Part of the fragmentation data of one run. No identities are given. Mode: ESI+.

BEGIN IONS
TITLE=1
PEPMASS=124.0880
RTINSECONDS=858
106.0708 3
124.0879 100
END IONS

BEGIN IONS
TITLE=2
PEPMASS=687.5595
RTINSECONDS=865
117.0917 8
215.1539 4
263.1675 5
283.2917 4
324.2263 5
363.9260 6
380.7721 4
400.2565 4
409.2477 4
438.7799 5
442.9816 5
561.4017 4
574.3853 4
664.3884 5
679.4648 6
683.5740 4
684.5057 4
684.5581 8
684.6550 4
685.4500 8
685.5651 9
687.5586 100
END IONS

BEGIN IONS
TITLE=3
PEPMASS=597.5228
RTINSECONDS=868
79.0511 3
83.0881 3
112.1226 3
153.1270 2
172.1216 3
184.0756 3
236.1982 1
311.2324 3
351.3399 2
360.2341 3
445.1149 2
461.4366 3
466.5341 2
475.5092 3
531.1710 3
541.4214 1
549.5552 3
577.5303 2
593.6884 2
594.4731 3
595.5059 10
597.5223 100
END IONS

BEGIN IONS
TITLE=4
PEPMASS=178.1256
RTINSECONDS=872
119.0602 6
147.0871 10
178.1254 100
END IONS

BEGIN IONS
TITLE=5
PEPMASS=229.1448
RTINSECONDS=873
144.9893 5
148.0868 5
154.0546 6
172.0736 6
186.1229 5
189.1152 6
211.1370 9
229.1426 100
END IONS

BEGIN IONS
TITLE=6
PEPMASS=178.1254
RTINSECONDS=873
109.0767 10
119.0502 17
178.1268 100
END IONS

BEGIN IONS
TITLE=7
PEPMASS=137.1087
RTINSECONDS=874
96.0521 10
121.0763 14
137.1077 100
END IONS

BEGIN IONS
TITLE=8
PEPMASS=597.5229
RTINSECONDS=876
117.0921 1
254.1584 1
264.2714 3
310.3116 1
330.2605 1
350.9000 1
374.2386 1
485.4769 2
508.5530 1
530.4185 1
530.5084 1
557.0106 1
576.4639 1
591.4287 1
593.1562 1
594.5831 2
595.3807 1
595.4295 1
595.4996 11
595.6224 1
595.6708 2
597.5236 100
END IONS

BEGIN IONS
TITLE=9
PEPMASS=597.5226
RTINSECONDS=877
102.0750 1
158.9585 2
226.9530 1
318.2545 2
328.7261 2
336.2549 2
374.2362 1
395.3428 1
409.4869 1
497.2766 1
506.2327 1
586.8987 1
590.6021 1
593.9824 1
594.0632 1
594.5333 1
594.5912 1
595.5089 11
595.6523 1
597.5223 100
END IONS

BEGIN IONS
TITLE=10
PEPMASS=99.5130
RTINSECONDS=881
78.9975 4
88.0029 28
88.9747 5
89.0030 6
92.0067 4
97.0103 100
97.0961 5
98.0094 16
END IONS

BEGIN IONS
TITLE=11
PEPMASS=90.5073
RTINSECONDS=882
77.9981 10
79.9978 7
84.0039 9
84.9472 7
87.0048 10
88.0039 100
88.0241 10
89.0032 9
END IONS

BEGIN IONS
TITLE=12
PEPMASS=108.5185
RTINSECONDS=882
82.9967 15
84.0120 14
86.0059 28
87.0051 100
87.0399 15
91.9583 14
93.0197 11
96.0109 32
97.0093 22
98.0135 80
98.9395 9
99.0123 8
100.0182 9
105.0160 12
107.0169 14
END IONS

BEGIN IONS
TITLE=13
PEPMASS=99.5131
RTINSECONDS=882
74.9389 3
77.9985 8
78.9981 3
83.9950 7
86.9271 5
87.0050 12
88.0047 57
89.0044 11
91.0075 5
96.0086 11
97.0093 100
97.9306 5
98.0072 11
END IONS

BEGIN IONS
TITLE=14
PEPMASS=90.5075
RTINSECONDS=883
77.9997 14
79.0001 12
83.0020 6
86.0157 8
87.0043 100
87.1126 7
88.0063 55
88.0229 30
89.0069 6
END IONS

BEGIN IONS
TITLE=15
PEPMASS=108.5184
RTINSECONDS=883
77.9984 7
79.0045 5
84.0046 7
86.9460 9
87.0045 94
89.0079 6
89.9614 5
92.0232 8
94.0160 4
96.0095 100
96.8803 5
97.0125 6
97.9499 4
98.0133 14
98.9503 5
99.0130 6
100.0223 6
102.8712 7
105.0204 6
106.0146 6
END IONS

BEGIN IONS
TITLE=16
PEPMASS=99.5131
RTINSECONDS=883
74.9372 7
76.9330 8
78.9960 4
83.9975 5
87.0068 20
88.0046 40
89.0152 10
89.9485 3
90.9462 5
92.9460 5
96.0039 7
97.0103 100
98.0089 64
END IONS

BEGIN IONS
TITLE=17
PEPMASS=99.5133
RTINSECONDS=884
78.9993 3
86.9279 5
87.0048 43
88.0053 34
89.0079 6
90.9491 4
96.0101 33
97.0108 100
98.0107 5
END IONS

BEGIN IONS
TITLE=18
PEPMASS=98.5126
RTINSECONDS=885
78.0005 15
79.0007 35
87.0045 100
89.0007 21
94.0023 16
96.0109 93
97.0096 36
END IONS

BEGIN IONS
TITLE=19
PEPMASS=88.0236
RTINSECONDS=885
77.9980 100
78.0924 12
85.0181 29
86.0075 57
END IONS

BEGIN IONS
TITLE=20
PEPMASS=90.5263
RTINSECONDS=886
77.9986 13
79.0179 7
82.9963 5
87.0048 100
87.9979 5
88.0226 60
88.0559 7
END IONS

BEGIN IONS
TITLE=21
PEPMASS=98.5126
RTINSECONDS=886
76.9982 12
78.9967 12
79.0186 12
82.9968 11
87.0045 100
88.0055 11
88.0677 10
90.9444 15
95.0036 12
95.0317 10
96.0084 90
96.0490 11
96.0721 4
97.0100 50
END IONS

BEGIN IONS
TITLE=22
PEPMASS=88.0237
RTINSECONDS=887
86.0039 63
86.0265 70
86.5091 100
END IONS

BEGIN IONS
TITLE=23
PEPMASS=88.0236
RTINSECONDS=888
77.0043 10
77.9987 100
86.0083 69
END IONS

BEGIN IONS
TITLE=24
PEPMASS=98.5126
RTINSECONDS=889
76.9992 4
77.9975 8
86.0028 4
87.0039 100
87.1225 4
88.0060 4
90.9472 10
91.9606 4
95.0140 11
96.0094 87
97.0090 11
END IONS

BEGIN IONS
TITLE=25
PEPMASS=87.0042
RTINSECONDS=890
75.0096 33
77.9993 39
84.0140 100
END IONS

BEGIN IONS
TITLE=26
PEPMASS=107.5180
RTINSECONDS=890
77.0002 7
82.9781 7
83.9846 5
84.0135 27
86.0074 32
93.0194 100
95.0121 39
96.0090 6
96.0327 7
96.9455 6
98.9892 4
99.1217 3
99.9480 3
102.0239 13
105.0318 13
END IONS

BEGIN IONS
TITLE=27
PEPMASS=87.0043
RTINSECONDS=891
84.0152 100
85.0106 13
END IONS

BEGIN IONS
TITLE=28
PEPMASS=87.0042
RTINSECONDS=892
75.0099 37
82.0095 12
82.9801 9
83.9575 6
83.9796 16
84.0149 100
87.0058 28
END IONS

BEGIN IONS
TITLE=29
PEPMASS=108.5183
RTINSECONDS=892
77.9986 8
86.0065 7
87.0045 100
95.0117 10
96.0097 76
99.9484 7
105.0145 5
END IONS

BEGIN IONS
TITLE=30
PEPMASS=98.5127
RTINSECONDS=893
77.9981 12
87.0043 100
90.9461 6
95.0119 6
96.0100 63
97.0094 4
END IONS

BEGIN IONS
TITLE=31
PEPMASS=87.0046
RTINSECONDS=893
80.0087 22
84.0139 100
87.0044 18
END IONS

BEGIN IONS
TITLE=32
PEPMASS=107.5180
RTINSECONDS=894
75.0073 9
84.0137 21
86.0076 38
86.9748 7
88.9503 4
93.0206 100
95.0135 27
96.0090 8
96.0269 9
97.8656 5
98.0131 9
104.0165 9
105.0301 15
END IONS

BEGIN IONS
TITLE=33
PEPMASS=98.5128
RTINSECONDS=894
77.9995 9
86.0065 16
87.0044 100
88.9426 3
90.9442 11
95.0171 4
96.0099 84
END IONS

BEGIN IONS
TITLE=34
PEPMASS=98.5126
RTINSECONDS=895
77.9988 7
86.0091 4
87.0045 100
89.9641 5
90.9458 6
95.0054 4
96.0111 81
97.0102 6
END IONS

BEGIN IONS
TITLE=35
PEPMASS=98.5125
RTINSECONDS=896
86.9476 3
86.9616 3
87.0040 100
90.9469 11
95.0128 11
96.0098 71
97.0080 5
END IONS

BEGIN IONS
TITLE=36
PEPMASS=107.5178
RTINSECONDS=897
74.9763 11
75.0102 31
82.9780 16
84.0123 26
86.0061 43
86.0234 12
87.0053 26
92.9982 17
93.0211 100
94.0232 14
95.0144 19
97.9551 11
104.0175 31
105.0189 16
END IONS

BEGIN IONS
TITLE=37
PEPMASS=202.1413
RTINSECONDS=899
86.1057 12
114.9702 35
117.9767 11
118.9431 39
126.9680 12
128.9511 40
131.9643 19
135.9430 16
136.9545 27
150.9740 13
155.9757 16
158.9619 100
159.9476 18
159.9712 24
176.9751 42
177.9584 76
178.1167 12
178.9730 15
186.0990 13
189.0771 11
195.9687 93
200.1257 15
END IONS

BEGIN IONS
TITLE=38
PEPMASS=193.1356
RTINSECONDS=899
86.9542 16
102.9487 30
105.9688 16
107.9625 17
115.0401 21
135.0000 16
135.0439 24
145.9671 16
146.9938 26
147.0321 17
148.9904 27
149.0133 20
155.9682 22
159.0418 27
163.9805 18
164.9877 100
170.9773 17
171.9612 18
174.9756 20
187.1210 22
190.9841 17
193.1349 17
END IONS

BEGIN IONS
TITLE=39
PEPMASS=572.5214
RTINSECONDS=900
111.1134 14
130.9999 16
158.9831 13
187.9966 23
223.0502 14
319.1966 17
331.2040 14
337.1923 20
353.3711 14
403.9118 15
419.0044 17
445.1324 16
462.0023 14
478.8283 14
525.6371 15
526.5042 100
527.0198 34
528.0944 16
540.5051 22
543.5413 16
543.9987 20
565.9652 17
END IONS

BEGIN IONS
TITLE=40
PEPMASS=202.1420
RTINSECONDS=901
90.9480 13
113.9662 14
114.9713 31
118.9450 34
126.9478 10
128.9519 30
134.9899 13
136.9560 44
145.0071 10
145.9427 10
146.9626 15
151.0175 10
158.9601 25
159.9459 11
168.9261 12
176.9742 48
177.9574 100
182.1459 11
187.1182 17
190.1285 14
195.9694 71
200.1355 14
END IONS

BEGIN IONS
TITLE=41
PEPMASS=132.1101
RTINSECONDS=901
78.9986 8
79.0178 5
86.0978 100
86.9734 6
87.0060 9
87.1002 15
90.9477 31
97.0079 10
98.9687 4
99.0228 9
108.9121 6
111.0229 7
111.9634 4
112.0315 10
113.9634 12
114.0911 7
115.9661 4
116.0678 7
130.0088 5
END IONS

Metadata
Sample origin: Mus musculus
Instrument: maXis
Preparation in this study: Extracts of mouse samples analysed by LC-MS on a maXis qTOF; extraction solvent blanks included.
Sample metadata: genotype: Cd8a knockout; model: MUP-uPA
Dataset: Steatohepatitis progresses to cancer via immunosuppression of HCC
